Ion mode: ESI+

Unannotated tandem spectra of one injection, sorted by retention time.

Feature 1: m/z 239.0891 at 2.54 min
[239.089,1000];
[85.101,119];
[186.054,104];
[140.001,98];
[164.066,91];
[125.082,79];
[110.026,76];
[169.112,70]

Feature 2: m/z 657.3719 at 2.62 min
[657.368,1000];
[654.339,155];
[248.054,85];
[359.110,62];
[477.117,59];
[226.861,57];
[278.112,52];
[199.046,49];
[126.090,47];
[216.099,47];
[636.398,45];
[339.017,43];
[184.138,40];
[200.984,40];
[167.998,38];
[476.069,38];
[347.165,36];
[109.066,35];
[182.082,35];
[193.027,35];
[330.158,35];
[655.323,35];
[246.127,33];
[246.915,33];
[319.161,33];
[181.107,31];
[141.064,30];
[282.158,30];
[319.133,30];
[237.050,28];
[436.888,28];
[610.124,24];
[655.143,24];
[367.075,23];
[581.259,23];
[497.242,21]

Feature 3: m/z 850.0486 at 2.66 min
[808.003,1000];
[675.980,124];
[809.037,118];
[230.926,103];
[266.931,103];
[583.978,96];
[615.400,85];
[213.109,83];
[268.920,83];
[101.996,81];
[195.125,81];
[253.865,81];
[543.957,81];
[655.993,81];
[263.951,76];
[451.946,74];
[245.935,72];
[605.561,72];
[308.006,70];
[483.216,68];
[139.064,63];
[233.985,63];
[317.944,63];
[411.100,63];
[623.100,61];
[125.085,59];
[186.961,59];
[257.168,59];
[285.963,57];
[543.215,57];
[810.006,57];
[229.924,55];
[326.180,55];
[400.065,55];
[594.144,55];
[715.027,55]

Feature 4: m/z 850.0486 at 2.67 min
[807.999,1000];
[809.013,228];
[245.936,152];
[693.997,125];
[246.920,98];
[563.973,98];
[543.957,96];
[317.936,90];
[175.987,89];
[359.960,87];
[675.968,74];
[258.978,69];
[807.859,67];
[730.678,65];
[246.945,63];
[452.932,63];
[313.110,61];
[340.986,60];
[699.279,58];
[266.923,56];
[563.927,56];
[812.808,56];
[790.490,54];
[391.928,52];
[462.302,52];
[471.963,52];
[236.976,51];
[248.922,51];
[297.934,51];
[315.956,51];
[675.911,51];
[251.121,49];
[231.058,47];
[276.966,47];
[581.749,47];
[675.158,47]

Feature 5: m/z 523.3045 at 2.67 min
[89.061,1000];
[177.111,286];
[133.085,278];
[327.201,254];
[520.755,210];
[155.080,194];
[243.122,165];
[507.490,153];
[453.474,145];
[250.972,137];
[206.082,133];
[329.083,125];
[350.102,125];
[95.008,117];
[383.669,117];
[87.047,113];
[101.063,113];
[179.087,113];
[195.038,113];
[281.025,113];
[358.085,113];
[502.266,113];
[521.206,109];
[213.024,105];
[136.080,101];
[273.056,101];
[411.153,101];
[204.094,97];
[273.121,97];
[277.111,97];
[310.931,97];
[379.100,97];
[464.257,97];
[521.792,97];
[260.174,93];
[269.135,93]

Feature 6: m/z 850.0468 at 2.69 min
[808.003,1000];
[246.932,298];
[808.995,223];
[245.936,151];
[850.060,146];
[227.928,124];
[232.928,113];
[675.984,107];
[190.093,102];
[189.063,99];
[317.946,96];
[228.914,94];
[542.181,94];
[269.039,91];
[241.942,88];
[225.936,85];
[292.115,85];
[699.369,85];
[269.097,83];
[319.931,83];
[185.946,80];
[212.911,80];
[597.261,77];
[175.993,74];
[285.091,74];
[486.193,74];
[612.125,74];
[802.278,74];
[227.071,72];
[414.098,72];
[236.960,69];
[266.933,69];
[393.218,69];
[632.401,69];
[183.936,66];
[561.245,66]

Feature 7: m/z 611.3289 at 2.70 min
[611.327,1000];
[89.060,369];
[609.315,270];
[608.313,243];
[133.085,193];
[437.242,103];
[177.117,96];
[608.806,69];
[481.267,65];
[207.051,60];
[609.803,60];
[131.071,59];
[321.135,57];
[609.246,56];
[525.299,49];
[168.046,48];
[234.085,48];
[345.188,48];
[438.246,47];
[196.083,44];
[171.068,43];
[109.063,42];
[507.280,41];
[87.049,40];
[319.018,40];
[396.155,40];
[86.097,38];
[251.091,37];
[393.216,37];
[429.207,37];
[479.425,36];
[125.007,35];
[136.080,35];
[330.048,35];
[385.131,35];
[581.593,35]

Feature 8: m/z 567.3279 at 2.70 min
[89.061,1000];
[133.086,797];
[167.085,228];
[259.058,228];
[175.093,221];
[204.062,221];
[468.233,221];
[283.181,215];
[359.117,209];
[493.353,209];
[83.041,202];
[498.761,202];
[565.296,196];
[155.075,190];
[337.070,190];
[493.105,184];
[109.066,177];
[366.134,177];
[551.038,177];
[112.055,171];
[394.156,171];
[508.651,165];
[564.285,165];
[187.029,158];
[438.279,158];
[109.026,152];
[137.059,152];
[143.089,152];
[176.114,152];
[208.024,152];
[297.112,152];
[205.141,146];
[365.116,146];
[200.094,139];
[263.144,139];
[418.100,139]

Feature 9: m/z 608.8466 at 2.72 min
[89.061,1000];
[133.087,953];
[87.043,606];
[525.291,382];
[177.109,329];
[415.264,294];
[471.275,294];
[349.185,288];
[393.207,276];
[199.094,259];
[345.182,247];
[305.157,224];
[586.313,224];
[166.092,218];
[137.059,188];
[229.078,182];
[481.268,182];
[79.051,177];
[184.056,177];
[437.213,177];
[281.035,171];
[261.129,165];
[313.137,165];
[360.239,165];
[451.204,165];
[531.097,165];
[562.827,165];
[569.173,165];
[202.117,159];
[437.748,159];
[195.060,153];
[215.146,153];
[316.174,153];
[482.266,153];
[204.066,147];
[292.035,147]

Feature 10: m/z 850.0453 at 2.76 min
[808.003,1000];
[809.004,529];
[245.936,518];
[675.984,445];
[250.915,168];
[212.913,161];
[273.154,142];
[193.992,139];
[246.919,131];
[348.970,124];
[635.980,120];
[174.001,117];
[216.956,117];
[232.993,117];
[693.987,117];
[216.055,109];
[563.934,109];
[850.042,109];
[260.122,106];
[412.180,106];
[165.939,102];
[243.942,102];
[363.043,102];
[431.947,102];
[486.043,102];
[87.044,99];
[249.903,99];
[451.949,99];
[290.932,95];
[317.938,95];
[409.971,95];
[127.036,91];
[453.131,91];
[549.204,91];
[597.192,91];
[320.917,88]

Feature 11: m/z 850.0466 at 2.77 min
[808.002,1000];
[675.970,166];
[809.029,143];
[451.956,117];
[245.940,93];
[551.014,83];
[460.980,79];
[233.161,73];
[445.194,73];
[807.922,71];
[205.083,67];
[181.068,65];
[694.004,59];
[164.957,57];
[145.066,55];
[153.005,55];
[200.934,55];
[221.947,55];
[328.999,55];
[212.917,51];
[243.934,51];
[406.050,51];
[809.992,51];
[352.082,49];
[175.986,48];
[263.946,48];
[384.191,48];
[391.930,48];
[485.248,48];
[805.028,48];
[228.912,46];
[248.926,46];
[248.977,46];
[256.971,46];
[279.986,46];
[846.412,46]

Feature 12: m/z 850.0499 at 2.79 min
[808.010,1000];
[809.007,386];
[543.963,199];
[246.926,119];
[676.016,119];
[228.910,116];
[248.915,111];
[272.106,111];
[807.921,111];
[462.270,105];
[675.968,99];
[225.929,97];
[471.960,94];
[154.997,88];
[166.089,88];
[493.590,88];
[655.945,88];
[243.941,85];
[285.044,85];
[343.126,85];
[564.016,82];
[258.978,80];
[328.198,80];
[788.440,80];
[154.056,77];
[216.948,77];
[431.935,74];
[824.399,74];
[84.077,71];
[319.950,71];
[359.105,71];
[661.235,71];
[765.939,71];
[89.058,68];
[281.931,68];
[465.164,68]

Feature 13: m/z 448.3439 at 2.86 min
[430.331,1000];
[431.337,344];
[161.135,180];
[128.068,95];
[432.328,83];
[428.321,77];
[135.109,69];
[159.119,56];
[162.133,53];
[429.321,50];
[212.105,47];
[147.114,44];
[135.081,39];
[129.079,37];
[430.169,37];
[285.127,34];
[300.243,34];
[82.073,33];
[197.132,32];
[170.092,31];
[273.117,31];
[387.253,31];
[151.117,30];
[208.060,30]

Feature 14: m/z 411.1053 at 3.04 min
[411.105,1000];
[394.202,69];
[291.039,65];
[247.142,59];
[369.081,54];
[368.099,50];
[227.159,46];
[180.073,42];
[217.116,42];
[279.101,42];
[291.139,42];
[173.133,40];
[336.124,38];
[371.187,38];
[251.117,36];
[311.149,36];
[205.136,31];
[351.091,31];
[409.166,31];
[288.096,29];
[369.843,27];
[267.062,25];
[276.196,21]

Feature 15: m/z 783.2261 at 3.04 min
[411.103,1000];
[395.112,904];
[396.117,404];
[412.105,323];
[430.288,87];
[206.114,81];
[241.113,81];
[718.207,81];
[395.168,78];
[417.112,73];
[506.152,73];
[164.154,70];
[638.238,70];
[277.112,64];
[335.258,64];
[486.105,64];
[607.748,64];
[305.081,61];
[394.031,61];
[395.400,61];
[292.130,58];
[434.087,58];
[593.201,58];
[126.073,55];
[694.995,55];
[781.384,55];
[327.156,52];
[431.112,52];
[695.988,52];
[361.250,49];
[499.097,49];
[579.975,49];
[282.243,47];
[410.329,47];
[547.129,47];
[557.209,47]

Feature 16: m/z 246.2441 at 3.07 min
[246.243,1000];
[88.076,77];
[151.078,68];
[206.079,63];
[145.108,61];
[229.238,61];
[198.019,51];
[99.085,41]

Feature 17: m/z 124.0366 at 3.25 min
[124.037,1000];
[119.018,105];
[105.045,86];
[112.039,69];
[99.948,49];
[118.022,39]

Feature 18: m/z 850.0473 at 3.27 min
[808.004,1000];
[245.941,151];
[809.002,134];
[543.954,97];
[246.920,95];
[383.143,85];
[655.977,85];
[675.975,82];
[850.045,76];
[227.936,74];
[506.720,74];
[574.162,74];
[498.143,70];
[151.037,66];
[741.186,66];
[213.053,62];
[221.102,62];
[322.939,62];
[409.940,62];
[668.165,62];
[270.925,58];
[693.994,58];
[805.854,58];
[438.104,56];
[598.449,54];
[223.936,52];
[324.917,52];
[386.109,52];
[258.918,50];
[337.950,50];
[416.193,50];
[247.939,49];
[432.944,49];
[807.051,49];
[249.894,47];
[355.957,47]

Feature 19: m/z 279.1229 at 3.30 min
[233.082,1000];
[279.124,795];
[205.085,460];
[251.089,388];
[234.084,221];
[151.039,102];
[173.063,98];
[190.066,62];
[223.093,60];
[167.072,44];
[152.046,41];
[277.170,39];
[131.108,36];
[191.068,35];
[125.060,34];
[238.131,34];
[257.121,34];
[177.088,33];
[151.017,31];
[203.107,31];
[275.056,31];
[121.097,30];
[149.058,30]

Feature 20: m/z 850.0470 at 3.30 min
[808.002,1000];
[675.975,255];
[809.003,247];
[246.923,216];
[245.923,105];
[317.949,84];
[563.967,80];
[307.977,74];
[360.947,72];
[189.078,70];
[175.985,68];
[452.022,68];
[340.928,66];
[368.983,66];
[676.189,66];
[543.965,64];
[850.044,64];
[731.924,62];
[237.949,60];
[329.180,60];
[655.970,60];
[326.160,58];
[793.438,58];
[337.925,56];
[432.046,56];
[155.988,53];
[226.991,53];
[238.959,53];
[248.861,53];
[339.066,53];
[183.944,51];
[221.947,51];
[258.188,51];
[319.933,51];
[470.947,51];
[369.139,49]

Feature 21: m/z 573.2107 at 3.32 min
[137.059,1000];
[151.039,869];
[449.157,476];
[421.164,400];
[215.102,293];
[175.074,262];
[325.114,210];
[403.161,197];
[285.113,193];
[207.064,190];
[241.087,190];
[163.071,179];
[203.069,179];
[389.141,179];
[556.195,179];
[259.090,176];
[422.169,172];
[375.159,152];
[213.093,148];
[431.146,148];
[309.114,141];
[396.206,138];
[545.218,135];
[155.049,131];
[203.109,131];
[172.051,128];
[527.216,128];
[125.059,124];
[159.051,124];
[219.070,124];
[409.262,124];
[257.075,121];
[326.110,121];
[544.327,121];
[557.233,121];
[145.059,117]

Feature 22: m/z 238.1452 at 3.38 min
[178.124,1000];
[238.144,748];
[136.114,248];
[94.060,110];
[95.090,107];
[179.112,97];
[109.066,93];
[110.068,90];
[84.089,86];
[195.998,86];
[162.093,83];
[84.960,79];
[212.995,79];
[153.006,72];
[149.083,65];
[116.979,62];
[148.078,52]

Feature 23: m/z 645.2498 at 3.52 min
[297.112,1000];
[645.250,179];
[335.132,157];
[298.113,151];
[282.087,135];
[165.067,109];
[211.073,105];
[321.109,101];
[265.085,91];
[303.101,90];
[189.072,83];
[137.062,81];
[333.112,77];
[266.086,76];
[201.093,73];
[521.184,73];
[243.070,72];
[202.095,70];
[271.076,64];
[301.087,64];
[233.064,62];
[222.064,59];
[307.098,59];
[236.089,58];
[522.197,58];
[248.086,57];
[291.103,56];
[138.060,55];
[205.061,55];
[235.071,55];
[221.055,53];
[306.071,53];
[249.055,52];
[262.065,52];
[469.167,52];
[194.073,51]

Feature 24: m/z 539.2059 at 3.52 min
[191.071,1000];
[151.039,990];
[137.059,801];
[321.118,568];
[175.078,476];
[335.127,476];
[347.124,408];
[187.068,398];
[349.144,384];
[306.078,374];
[333.115,359];
[215.085,340];
[286.092,340];
[271.068,320];
[511.215,301];
[507.492,291];
[539.204,291];
[317.129,281];
[131.052,277];
[272.079,277];
[151.073,272];
[289.087,267];
[255.072,262];
[176.046,248];
[207.069,248];
[153.069,238];
[295.100,238];
[320.102,238];
[331.104,228];
[318.091,223];
[415.155,204];
[235.067,199];
[242.076,199];
[249.066,199];
[244.090,194];
[301.098,194]

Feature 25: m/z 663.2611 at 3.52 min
[137.059,1000];
[297.111,889];
[151.040,854];
[291.102,418];
[187.073,349];
[335.129,349];
[323.129,345];
[663.257,330];
[349.143,299];
[511.208,299];
[265.087,287];
[539.203,253];
[321.104,245];
[303.099,241];
[327.110,238];
[333.117,226];
[138.071,218];
[213.078,211];
[483.184,211];
[122.037,203];
[201.060,203];
[333.087,192];
[360.138,192];
[348.106,188];
[163.078,180];
[315.095,180];
[203.082,165];
[292.109,161];
[451.143,157];
[94.042,153];
[298.118,153];
[347.142,153];
[155.051,146];
[248.082,146];
[309.760,142];
[311.127,138]

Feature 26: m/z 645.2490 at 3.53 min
[297.112,1000];
[298.114,247];
[335.128,203];
[237.090,169];
[160.050,157];
[521.198,156];
[321.109,149];
[201.087,148];
[137.058,127];
[250.064,127];
[165.068,122];
[177.075,120];
[175.071,114];
[186.064,110];
[251.073,106];
[239.100,99];
[291.108,97];
[333.116,97];
[304.105,91];
[194.074,89];
[299.128,89];
[222.067,86];
[349.140,85];
[277.081,84];
[264.077,81];
[266.094,81];
[234.065,80];
[265.088,76];
[290.104,76];
[645.258,73];
[189.073,72];
[221.058,71];
[223.075,71];
[240.075,71];
[305.080,71];
[307.106,71]

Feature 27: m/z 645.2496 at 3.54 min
[297.111,1000];
[298.115,299];
[187.074,243];
[201.092,231];
[321.111,205];
[521.201,198];
[335.127,184];
[645.251,157];
[137.058,156];
[333.114,123];
[349.145,121];
[299.126,113];
[265.086,102];
[347.126,98];
[317.122,92];
[291.097,88];
[175.075,86];
[205.066,82];
[522.192,81];
[239.069,76];
[237.087,70];
[261.096,69];
[323.124,69];
[507.172,64];
[254.094,63];
[222.071,61];
[303.097,59];
[247.072,58];
[202.096,52];
[307.091,52];
[336.128,50];
[263.067,50];
[348.133,50];
[188.078,48];
[495.181,47];
[243.080,46]

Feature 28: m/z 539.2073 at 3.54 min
[137.060,1000];
[151.039,535];
[321.108,480];
[191.072,423];
[349.141,365];
[511.217,340];
[122.037,304];
[317.121,268];
[160.049,246];
[277.085,246];
[246.078,228];
[335.128,225];
[175.076,210];
[287.106,204];
[333.108,204];
[347.122,195];
[187.073,182];
[243.085,173];
[359.131,173];
[261.092,167];
[303.103,167];
[306.091,167];
[259.073,164];
[522.200,164];
[257.084,161];
[323.128,158];
[402.153,155];
[521.193,155];
[144.058,152];
[186.067,152];
[256.090,152];
[213.087,143];
[457.152,143];
[176.047,140];
[262.059,140];
[340.108,140]

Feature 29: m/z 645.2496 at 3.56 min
[297.113,1000];
[298.117,216];
[335.128,207];
[521.192,186];
[645.251,158];
[137.060,117];
[175.076,108];
[201.091,105];
[333.112,89];
[303.097,87];
[187.073,87];
[469.169,78];
[265.089,74];
[321.108,71];
[349.145,70];
[165.071,68];
[347.126,67];
[307.100,59];
[291.102,55];
[337.140,53];
[309.115,52];
[317.115,52];
[237.087,52];
[643.265,48];
[350.151,47];
[320.104,44];
[336.130,43];
[495.187,42];
[282.085,41];
[443.145,41];
[324.096,40];
[263.076,39];
[522.205,39];
[222.063,36];
[299.126,35];
[457.169,34]

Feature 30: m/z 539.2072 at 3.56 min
[137.060,1000];
[347.128,883];
[151.042,739];
[191.068,581];
[202.078,572];
[507.499,342];
[175.073,324];
[221.057,306];
[321.113,293];
[335.124,288];
[272.083,284];
[245.086,230];
[349.152,221];
[498.501,221];
[333.119,198];
[498.693,194];
[274.092,185];
[201.091,180];
[203.070,180];
[302.084,180];
[363.121,180];
[521.207,180];
[200.075,167];
[173.061,162];
[177.091,162];
[519.323,162];
[259.077,153];
[316.102,153];
[451.980,149];
[220.090,144];
[317.112,144];
[183.127,140];
[315.097,140];
[207.081,135];
[291.113,135];
[305.099,135]

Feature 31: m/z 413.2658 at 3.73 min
[413.268,1000];
[165.083,191];
[189.132,148];
[268.947,134];
[358.227,134];
[299.241,115];
[263.071,110];
[154.084,105];
[132.086,91];
[396.303,91];
[380.305,86];
[201.044,81];
[238.146,81];
[255.208,81];
[213.989,77];
[271.208,77];
[291.112,77];
[411.294,77];
[337.074,62];
[370.315,62];
[369.900,53]

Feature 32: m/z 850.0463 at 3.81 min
[807.994,1000];
[245.936,292];
[299.929,203];
[675.981,103];
[850.048,98];
[809.001,96];
[212.914,89];
[306.173,84];
[160.094,80];
[227.927,80];
[234.964,73];
[319.930,73];
[693.989,73];
[258.964,71];
[368.147,71];
[137.003,64];
[357.271,64];
[359.947,64];
[472.941,64];
[543.961,64];
[431.991,62];
[247.942,59];
[677.072,59];
[181.958,57];
[183.938,57];
[303.011,57];
[309.151,57];
[415.283,57];
[506.187,57];
[151.042,55];
[221.949,55];
[228.915,55];
[357.150,55];
[410.027,55];
[259.925,53];
[265.014,53]

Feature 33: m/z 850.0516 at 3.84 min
[807.996,1000];
[850.041,303];
[675.990,210];
[676.034,166];
[359.948,137];
[543.963,134];
[809.007,131];
[655.982,93];
[704.308,93];
[229.919,90];
[338.189,90];
[460.986,90];
[248.923,87];
[383.211,87];
[440.977,87];
[183.951,85];
[245.944,85];
[676.986,85];
[828.713,85];
[98.976,82];
[292.209,82];
[734.124,82];
[155.004,79];
[481.009,79];
[333.098,76];
[480.036,76];
[583.973,73];
[151.037,70];
[243.937,70];
[389.970,70];
[846.328,70];
[125.993,67];
[173.095,67];
[233.981,67];
[411.363,67];
[454.193,64]

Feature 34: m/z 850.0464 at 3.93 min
[808.006,1000];
[445.223,465];
[850.052,167];
[809.004,158];
[175.989,120];
[815.487,116];
[243.933,111];
[816.481,111];
[427.211,109];
[256.967,103];
[563.962,103];
[411.254,101];
[437.227,96];
[423.407,90];
[446.239,90];
[467.231,88];
[413.281,86];
[449.320,77];
[459.285,77];
[183.111,75];
[247.161,73];
[297.946,71];
[444.245,71];
[461.363,69];
[623.356,69];
[444.714,66];
[584.976,66];
[675.988,66];
[208.911,62];
[362.924,62];
[690.135,62];
[351.091,60];
[400.007,60];
[426.250,60];
[352.020,58];
[441.968,58]

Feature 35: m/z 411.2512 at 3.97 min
[411.249,1000];
[119.086,339];
[115.052,140];
[135.083,79];
[84.082,71];
[107.086,71];
[256.089,66];
[253.215,64];
[376.104,64];
[204.000,61];
[223.094,51];
[79.055,48];
[246.147,46];
[277.079,46];
[310.782,43];
[395.294,36]

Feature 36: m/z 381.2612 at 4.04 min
[381.262,1000];
[171.062,86];
[281.038,68];
[372.922,59];
[209.204,55];
[357.665,55];
[213.036,50];
[326.116,45];
[84.079,41];
[193.049,41];
[215.066,41];
[123.118,39];
[335.144,34];
[239.022,32];
[341.269,32]

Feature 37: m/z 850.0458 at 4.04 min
[808.003,1000];
[809.002,323];
[675.974,264];
[563.967,244];
[523.955,201];
[245.931,172];
[248.917,155];
[335.999,135];
[807.920,122];
[635.956,119];
[232.924,116];
[211.935,106];
[424.147,106];
[304.068,102];
[431.951,102];
[645.958,102];
[209.996,89];
[319.949,89];
[808.066,89];
[846.489,89];
[247.924,86];
[597.150,86];
[162.964,83];
[433.948,83];
[493.038,83];
[807.828,83];
[235.975,79];
[347.997,79];
[160.964,76];
[183.937,76];
[220.067,76];
[285.991,76];
[409.942,76];
[190.936,73];
[210.921,73];
[257.936,73]

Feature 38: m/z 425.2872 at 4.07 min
[425.285,1000];
[215.089,176];
[285.252,104];
[123.080,58];
[173.102,51];
[144.038,48];
[156.041,46];
[378.918,45];
[132.091,41];
[194.091,41];
[86.095,38];
[140.020,38];
[109.096,35];
[215.035,35];
[401.114,35];
[173.078,33];
[189.161,33];
[243.062,33];
[187.151,31];
[233.160,31];
[365.063,31];
[365.200,31];
[143.035,30];
[191.177,30];
[137.060,28];
[161.121,28];
[141.065,27];
[217.102,27];
[381.011,27];
[401.146,25];
[254.249,23];
[218.162,22]

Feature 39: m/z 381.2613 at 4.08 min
[381.263,1000];
[171.063,211];
[379.284,99];
[81.071,88];
[304.243,70];
[379.138,61];
[275.197,58];
[311.128,58];
[155.084,53];
[288.947,53];
[123.042,50];
[123.081,50];
[137.057,50];
[205.071,50];
[376.914,44];
[108.119,41]

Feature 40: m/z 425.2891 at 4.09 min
[425.287,1000];
[215.090,234];
[243.071,43];
[185.121,41];
[238.084,39];
[275.001,39];
[97.992,38];
[107.088,38];
[208.970,38];
[156.964,35];
[136.923,34];
[145.130,33];
[190.953,32];
[218.113,32];
[341.132,32];
[172.939,31];
[236.939,30];
[342.136,28];
[423.283,28];
[422.347,27];
[205.110,24];
[360.337,24];
[185.103,22];
[329.217,22];
[164.072,21];
[376.381,21];
[163.006,19];
[243.213,19];
[348.013,19];
[326.401,18];
[408.287,18];
[332.233,17];
[216.087,15]
